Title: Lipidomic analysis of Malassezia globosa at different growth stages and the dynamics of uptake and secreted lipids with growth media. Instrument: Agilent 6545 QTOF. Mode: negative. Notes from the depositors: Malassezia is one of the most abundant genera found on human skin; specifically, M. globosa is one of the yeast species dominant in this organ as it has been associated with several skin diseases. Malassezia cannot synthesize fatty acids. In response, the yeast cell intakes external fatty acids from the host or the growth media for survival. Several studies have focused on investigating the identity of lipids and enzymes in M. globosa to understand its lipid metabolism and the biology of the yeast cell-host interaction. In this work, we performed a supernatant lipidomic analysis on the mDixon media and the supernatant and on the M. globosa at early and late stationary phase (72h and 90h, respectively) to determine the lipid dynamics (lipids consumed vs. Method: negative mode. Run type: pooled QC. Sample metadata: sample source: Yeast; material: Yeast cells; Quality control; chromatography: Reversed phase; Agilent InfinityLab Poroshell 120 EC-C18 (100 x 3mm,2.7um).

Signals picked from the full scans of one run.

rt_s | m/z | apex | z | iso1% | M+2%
1320 | 543.317 | 1.3e3 | - | - | -
1322 | 418.326 | 1.7e3 | - | - | -
1322 | 460.333 | 1.1e3 | - | - | -
1323 | 114.005 | 1.4e3 | - | - | -
1323 | 104.001 | 1.0e3 | - | - | -
1323 | 218.053 | 2.5e3 | - | - | -
1323 | 290.055 | 2.0e3 | - | - | -
1323 | 145.049 | 1.9e3 | - | - | -
1323 | 474.316 | 1.9e3 | - | - | -
1323 | 566.383 | 1.7e3 | - | - | -
1323 | 115.001 | 1.6e3 | - | - | -
1323 | 157.013 | 1.5e3 | - | - | -
1323 | 1440.192 | 1.3e3 | 1 | 103 | -
1323 | 186.007 | 2.2e3 | - | - | -
1323 | 527.449 | 2.1e3 | 1 | 48 | -
1323 | 104.021 | 1.4e3 | - | - | -
1323 | 261.005 | 1.4e3 | - | - | -
1323 | 500.366 | 1.4e3 | - | - | -
1323 | 461.329 | 1.3e3 | - | - | -
1323 | 371.067 | 1.3e3 | - | - | -
1324 | 501.362 | 2.6e3 | 1 | 36 | -
1324 | 415.323 | 1.9e3 | - | - | -
1324 | 399.296 | 1.4e3 | - | - | -
1324 | 567.382 | 1.3e3 | - | - | -
1324 | 1527.355 | 1.2e3 | 1 | 150 | -
1324 | 813.600 | 1.2e3 | - | - | -
1324 | 260.008 | 1.1e3 | - | - | -
1324 | 217.053 | 1.1e3 | - | - | -
1324 | 1724.215 | 1.1e3 | - | - | -
1324 | 204.000 | 3.0e3 | - | - | -
1324 | 297.048 | 2.6e3 | - | - | -
1324 | 105.017 | 2.0e3 | - | - | -
1324 | 487.364 | 1.6e3 | - | - | -
1324 | 713.622 | 1.5e3 | 1 | 33 | -
1324 | 1501.157 | 1.4e3 | 1 | 93 | 55
1324 | 431.301 | 1.4e3 | - | - | -
1324 | 204.017 | 1.3e3 | - | - | -
1324 | 201.056 | 1.1e3 | - | - | -
1324 | 291.052 | 2.9e3 | - | - | -
1324 | 233.009 | 2.7e3 | - | - | -
1324 | 428.272 | 2.4e3 | - | - | -
1324 | 472.316 | 2.4e3 | - | - | -
1324 | 453.291 | 2.0e3 | - | - | -
1324 | 415.316 | 1.8e3 | - | - | -
1324 | 313.218 | 1.5e3 | - | - | -
1324 | 191.001 | 1.3e3 | - | - | -
1324 | 298.047 | 1.2e3 | - | - | -
1325 | 763.602 | 2.1e3 | - | - | -
1325 | 529.463 | 1.4e3 | - | - | -
1325 | 399.312 | 1.3e3 | - | - | -
1325 | 274.060 | 1.2e3 | - | - | -
1325 | 1442.192 | 1.2e3 | - | - | -
1325 | 509.318 | 1.6e3 | 1 | 40 | -
1325 | 275.056 | 1.6e3 | - | - | -
1325 | 203.000 | 1.1e3 | - | - | -
1325 | 1500.158 | 1.0e3 | - | - | -
1326 | 458.317 | 2.7e3 | - | - | -
1326 | 415.308 | 1.7e3 | - | - | -
1326 | 413.309 | 1.5e3 | - | - | -
1326 | 1280.101 | 1.2e3 | - | - | -
1326 | 1785.177 | 1.1e3 | 1 | 100 | 60
1326 | 202.001 | 1.1e3 | - | - | -
1326 | 460.316 | 2.4e3 | - | - | -
1326 | 416.325 | 2.1e3 | - | - | -
1326 | 446.320 | 1.6e3 | - | - | -
1326 | 444.322 | 1.3e3 | - | - | -
1326 | 134.894 | 1.5e3 | - | - | -
1326 | 144.052 | 1.3e3 | - | - | -
1326 | 414.328 | 1.3e3 | - | - | -
1326 | 414.310 | 1.0e3 | - | - | -
1327 | 132.014 | 1.3e3 | - | - | -
1328 | 205.014 | 1.7e3 | - | - | -
1328 | 128.999 | 1.7e3 | - | - | -
1329 | 487.358 | 1.2e3 | - | - | -
1330 | 232.013 | 1.9e3 | - | - | -
1330 | 149.009 | 1.3e3 | - | - | -
1330 | 1058.224 | 1.5e3 | 1 | 45 | -
1330 | 1721.422 | 1.1e3 | - | - | -
1331 | 1744.420 | 1.8e3 | - | - | -
1331 | 1907.453 | 1.2e3 | 1 | 181 | -
1331 | 240.061 | 1.7e3 | - | - | -
1331 | 1912.449 | 1.3e3 | 1 | 63 | 49
1331 | 128.002 | 1.1e3 | - | - | -
1332 | 1056.227 | 1.1e3 | 2 | 137 | -
1332 | 415.317 | 1.4e3 | - | - | -
1333 | 118.997 | 1.1e3 | - | - | -
1334 | 156.014 | 1.3e3 | - | - | -
1336 | 157.014 | 1.4e3 | - | - | -
1336 | 190.019 | 1.7e3 | - | - | -
1336 | 415.313 | 1.2e3 | - | - | -
1339 | 116.928 | 1.4e3 | - | - | -
1339 | 203.016 | 1.2e3 | - | - | -
1339 | 755.532 | 1.2e3 | - | - | -
1340 | 516.324 | 2.0e3 | - | - | -
1340 | 532.319 | 1.1e3 | - | - | -
1342 | 531.319 | 1.9e3 | - | - | -
1343 | 156.014 | 1.4e3 | - | - | -
1343 | 1717.368 | 2.2e3 | - | - | -
1344 | 1601.373 | 2.2e3 | 1 | 123 | -
1344 | 297.047 | 2.0e3 | - | - | -
1344 | 1718.368 | 2.6e3 | 1 | 70 | 45
1344 | 146.012 | 1.1e3 | - | - | -
1345 | 1715.367 | 1.5e3 | 1 | 132 | -
1345 | 157.015 | 1.2e3 | - | - | -
1345 | 340.204 | 1.3e3 | - | - | -
1345 | 490.316 | 1.2e3 | - | - | -
1346 | 139.007 | 1.5e3 | - | - | -
1347 | 247.061 | 1.0e3 | - | - | -
1347 | 462.313 | 1.2e3 | - | - | -
1347 | 175.004 | 1.5e3 | - | - | -
1347 | 297.154 | 1.2e3 | - | - | -
1348 | 517.324 | 1.0e3 | - | - | -
1348 | 514.325 | 2.9e3 | - | - | -
1349 | 415.318 | 1.7e3 | - | - | -
1349 | 530.321 | 1.5e3 | - | - | -
1350 | 265.148 | 1.3e3 | - | - | -
1350 | 312.172 | 1.1e3 | - | - | -
1351 | 415.306 | 1.8e3 | - | - | -
1352 | 132.923 | 2.6e3 | - | - | -
1352 | 501.307 | 1.2e3 | - | - | -
1352 | 825.630 | 1.2e3 | 1 | 74 | -
1353 | 234.027 | 1.1e3 | - | - | -
1353 | 756.627 | 1.1e3 | - | - | -
1353 | 429.304 | 1.4e3 | - | - | -
1354 | 490.316 | 1.2e3 | - | - | -
1354 | 118.996 | 1.8e3 | - | - | -
1354 | 163.004 | 1.3e3 | - | - | -
1354 | 415.322 | 1.2e3 | - | - | -
1355 | 143.901 | 2.0e3 | - | - | -
1355 | 458.317 | 1.0e3 | - | - | -
1356 | 485.317 | 3.1e3 | - | - | -
1356 | 203.014 | 1.2e3 | - | - | -
1357 | 415.319 | 1.3e3 | - | - | -
1357 | 218.928 | 1.2e3 | - | - | -
1358 | 1981.471 | 1.2e3 | 1 | 145 | -
1358 | 1093.736 | 1.1e3 | 2 | 126 | -
1358 | 202.019 | 1.2e3 | - | - | -
1360 | 149.010 | 1.3e3 | - | - | -
1360 | 1095.236 | 1.2e3 | - | - | -
1360 | 769.623 | 1.0e3 | - | - | -
1360 | 527.450 | 1.9e3 | - | - | -
1360 | 224.029 | 1.3e3 | - | - | -
1360 | 1941.476 | 1.0e3 | 1 | 80 | 85
1360 | 260.008 | 1.4e3 | - | - | -
1361 | 233.009 | 2.6e3 | - | - | -
1361 | 416.325 | 2.4e3 | - | - | -
1361 | 1606.373 | 1.2e3 | - | - | -
1361 | 428.272 | 2.7e3 | - | - | -
1361 | 1752.448 | 2.3e3 | - | - | -
1361 | 145.049 | 2.3e3 | - | - | -
1361 | 115.002 | 2.0e3 | - | - | -
1361 | 444.321 | 2.0e3 | - | - | -
1361 | 446.320 | 1.7e3 | - | - | -
1361 | 1843.144 | 1.2e3 | - | - | -
1361 | 247.062 | 1.2e3 | - | - | -
1361 | 502.366 | 1.1e3 | - | - | -
1361 | 1780.440 | 1.1e3 | - | - | -
1361 | 443.316 | 1.0e3 | - | - | -
1361 | 1707.441 | 2.1e3 | 1 | 86 | 83
1361 | 567.381 | 1.5e3 | - | - | -
1361 | 144.052 | 1.3e3 | - | - | -
1361 | 1723.213 | 1.1e3 | - | - | -
1361 | 1832.494 | 1.0e3 | - | - | -
1361 | 298.049 | 1.0e3 | - | - | -
1362 | 204.001 | 3.2e3 | - | - | -
1362 | 290.055 | 3.2e3 | - | - | -
1362 | 460.316 | 3.0e3 | - | - | -
1362 | 1603.374 | 2.6e3 | 1 | 85 | 67
1362 | 1791.441 | 2.3e3 | 1 | 149 | -
1362 | 232.013 | 2.0e3 | - | - | -
1362 | 1601.373 | 1.7e3 | - | - | -
1362 | 1749.444 | 1.7e3 | 1 | 137 | -
1362 | 487.361 | 1.6e3 | - | - | -
1362 | 241.058 | 1.5e3 | - | - | -
1362 | 289.058 | 1.4e3 | - | - | -
1362 | 607.460 | 1.3e3 | - | - | -
1362 | 1790.439 | 1.1e3 | - | - | -
1362 | 201.056 | 1.1e3 | - | - | -
1362 | 1818.439 | 2.5e3 | - | - | -
1362 | 1833.488 | 2.2e3 | 1 | 150 | -
1362 | 472.317 | 2.1e3 | - | - | -
1362 | 453.291 | 2.0e3 | - | - | -
1362 | 191.001 | 1.8e3 | - | - | -
1362 | 104.021 | 1.4e3 | - | - | -
1362 | 1751.446 | 2.5e3 | - | - | -
1362 | 275.057 | 1.9e3 | - | - | -
1362 | 1753.445 | 1.8e3 | 1 | 69 | -
1362 | 1705.438 | 1.2e3 | 1 | 133 | -
1362 | 265.052 | 1.2e3 | - | - | -
1362 | 246.065 | 1.1e3 | - | - | -
1362 | 299.203 | 1.1e3 | - | - | -
1362 | 371.263 | 1.1e3 | - | - | -
1362 | 813.601 | 1.1e3 | 1 | 56 | -
1363 | 529.465 | 2.5e3 | - | - | -
1363 | 113.003 | 1.8e3 | - | - | -
1363 | 305.048 | 1.3e3 | - | - | -
1363 | 429.303 | 1.2e3 | - | - | -
1363 | 202.999 | 1.2e3 | - | - | -
1363 | 501.363 | 2.7e3 | - | - | -
1363 | 105.017 | 2.3e3 | - | - | -
